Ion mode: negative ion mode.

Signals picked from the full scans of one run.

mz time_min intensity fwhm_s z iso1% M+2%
1135.292 3.75 2.6e1 5 - - -
777.186 3.75 1.7e1 3 - - -
473.104 3.75 1.0e1 4 - - -
455.097 3.76 2.4e1 2 - - -
161.045 3.76 2.2e1 5 - - -
102.948 3.76 2.0e1 6 - - -
611.150 3.76 1.2e1 4 - - -
359.007 3.77 4.1e1 3 - - -
103.924 3.80 1.0e1 6 - - -
422.055 3.81 4.4e1 3 - - -
102.952 3.81 1.9e1 7 - - -
553.183 3.81 1.0e1 4 - - -
396.171 3.83 3.9e1 3 - - -
389.124 3.83 2.9e1 5 - - -
600.069 3.84 3.3e1 3 - - -
439.032 3.84 3.0e1 4 - - -
820.156 3.84 2.8e1 4 - - -
813.330 3.84 2.3e1 5 - - -
113.021 3.84 2.0e1 5 - - -
572.026 3.84 1.4e1 3 - - -
970.072 3.85 5.1e1 3 1 44 -
1598.391 3.85 4.8e1 2 - - -
266.078 3.85 4.4e1 2 - - -
116.930 3.85 3.9e1 22 - - -
305.964 3.85 3.5e1 4 - - -
896.077 3.85 1.9e1 4 - - -
827.295 3.85 1.7e1 4 - - -
116.928 3.86 5.2e1 4 - - -
922.100 3.86 3.9e1 3 - - -
580.016 3.86 2.3e1 3 - - -
183.017 3.86 1.8e1 8 - - -
115.922 3.86 1.0e1 5 - - -
102.950 3.90 1.7e1 4 - - -
393.046 3.90 1.0e1 2 - - -
117.928 3.90 1.0e1 3 - - -
492.064 3.94 3.9e1 3 - - -
577.974 3.94 3.8e1 4 - - -
876.154 3.94 3.7e1 2 - - -
476.050 3.94 3.7e1 3 - - -
513.052 3.94 2.6e1 3 - - -
